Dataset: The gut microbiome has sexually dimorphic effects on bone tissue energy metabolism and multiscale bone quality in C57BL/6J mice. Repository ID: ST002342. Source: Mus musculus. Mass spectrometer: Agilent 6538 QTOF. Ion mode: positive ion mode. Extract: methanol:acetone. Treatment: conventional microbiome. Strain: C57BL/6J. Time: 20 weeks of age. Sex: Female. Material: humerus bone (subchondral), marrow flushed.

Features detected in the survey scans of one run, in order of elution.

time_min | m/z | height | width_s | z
9.32 | 130.155 | 1.8e3 | 34 | -
9.32 | 245.095 | 1.6e3 | 63 | -
9.32 | 124.264 | 1.2e3 | 12 | -
9.34 | 152.901 | 2.9e3 | 119 | -
9.34 | 124.202 | 1.1e3 | 14 | -
9.36 | 139.121 | 2.0e3 | 30 | -
9.36 | 124.287 | 9.6e2 | 12 | -
9.38 | 124.256 | 1.1e3 | 10 | -
9.41 | 120.968 | 4.9e3 | 19 | -
9.41 | 116.970 | 1.8e3 | 60 | -
9.41 | 116.947 | 1.7e3 | 11 | -
9.41 | 120.907 | 1.4e3 | 12 | -
9.43 | 139.100 | 2.4e3 | 8 | -
9.43 | 122.141 | 1.1e3 | 35 | -
9.45 | 215.119 | 1.5e3 | 27 | -
9.45 | 232.886 | 1.2e3 | 10 | -
9.47 | 241.877 | 1.5e3 | 31 | -
9.47 | 285.271 | 1.3e3 | 5 | -
9.47 | 124.210 | 1.3e3 | 25 | -
9.50 | 115.956 | 4.4e3 | 72 | -
9.50 | 204.889 | 2.3e3 | 25 | -
9.50 | 226.152 | 1.7e3 | 64 | -
9.52 | 220.875 | 1.8e3 | 16 | -
9.52 | 813.673 | 1.3e3 | 37 | -
9.54 | 128.948 | 2.4e3 | 33 | -
9.54 | 124.303 | 1.1e3 | 7 | -
9.54 | 124.291 | 1.1e3 | 14 | -
9.57 | 217.103 | 5.2e3 | 37 | -
9.57 | 120.964 | 4.2e3 | 22 | -
9.57 | 123.054 | 2.5e3 | 80 | -
9.59 | 111.940 | 4.5e3 | 31 | -
9.59 | 100.932 | 1.9e3 | 11 | -
9.59 | 220.860 | 1.9e3 | 12 | -
9.59 | 161.977 | 1.8e3 | 20 | -
9.66 | 139.104 | 2.5e3 | 34 | -
9.66 | 125.960 | 1.8e3 | 23 | -
9.66 | 285.276 | 1.6e3 | 8 | -
9.66 | 114.088 | 1.6e3 | 10 | -
9.66 | 184.070 | 1.3e3 | 14 | -
9.68 | 111.965 | 1.8e3 | 49 | -
9.68 | 124.245 | 1.2e3 | 11 | -
9.68 | 124.210 | 1.0e3 | 7 | -
9.70 | 100.939 | 1.5e3 | 10 | -
9.72 | 200.852 | 2.2e3 | 35 | -
9.72 | 128.960 | 1.7e3 | 19 | -
9.72 | 213.886 | 1.6e3 | 33 | -
9.75 | 172.856 | 1.8e3 | 16 | -
9.75 | 734.567 | 1.3e3 | 14 | -
9.75 | 124.307 | 8.9e2 | 7 | -
9.77 | 193.928 | 2.4e3 | 35 | -
9.77 | 305.148 | 1.9e3 | 19 | -
9.77 | 645.354 | 1.5e3 | 5 | -
9.79 | 120.968 | 4.5e3 | 12 | -
9.79 | 115.960 | 4.1e3 | 23 | -
9.79 | 217.097 | 3.7e3 | 12 | -
9.79 | 116.947 | 1.9e3 | 20 | -
9.82 | 159.965 | 1.3e3 | 22 | -
9.82 | 116.069 | 1.3e3 | 10 | -
9.84 | 131.959 | 1.2e3 | 37 | -
9.84 | 318.871 | 1.2e3 | 15 | -
9.84 | 124.233 | 1.1e3 | 15 | -
9.86 | 141.957 | 3.2e3 | 11 | -
9.86 | 198.125 | 1.1e3 | 7 | -
9.88 | 111.943 | 3.6e3 | 11 | -
9.88 | 102.088 | 1.9e3 | 31 | -
9.88 | 121.086 | 1.6e3 | 79 | -
9.88 | 110.970 | 1.4e3 | 35 | -
9.88 | 220.860 | 1.2e3 | 10 | -
9.91 | 126.961 | 3.9e3 | 22 | -
9.91 | 241.877 | 2.2e3 | 38 | -
9.93 | 113.939 | 2.5e3 | 44 | -
9.93 | 158.946 | 1.3e3 | 22 | -
9.97 | 141.953 | 3.9e3 | 19 | -
9.97 | 120.964 | 3.8e3 | 11 | -
10.00 | 305.154 | 2.3e3 | 38 | -
10.02 | 217.097 | 4.4e3 | 15 | -
10.02 | 118.907 | 2.9e3 | 10 | -
10.02 | 301.134 | 1.6e3 | 10 | -
10.02 | 1259.931 | 1.6e3 | 65 | -
10.04 | 204.884 | 2.4e3 | 27 | -
10.04 | 126.997 | 2.2e3 | 49 | -
10.07 | 123.054 | 2.5e3 | 23 | -
10.07 | 194.932 | 1.6e3 | 11 | -
10.09 | 150.123 | 3.3e3 | 146 | -
10.09 | 144.923 | 1.7e3 | 8 | -
10.09 | 124.160 | 1.6e3 | 42 | -
10.09 | 130.155 | 1.5e3 | 38 | -
10.09 | 126.089 | 1.3e3 | 14 | -
10.11 | 200.852 | 1.1e3 | 10 | -
10.11 | 813.673 | 9.7e2 | 16 | -
10.13 | 193.923 | 1.7e3 | 22 | -
10.13 | 220.932 | 1.6e3 | 16 | -
10.13 | 124.191 | 1.3e3 | 11 | -
10.16 | 115.960 | 3.4e3 | 14 | -
10.16 | 703.569 | 1.6e3 | 20 | -
10.16 | 318.871 | 1.4e3 | 10 | -
10.16 | 116.928 | 1.1e3 | 16 | -
10.16 | 124.253 | 9.1e2 | 14 | -
10.18 | 226.948 | 2.4e3 | 45 | -
10.20 | 113.935 | 2.1e3 | 19 | -
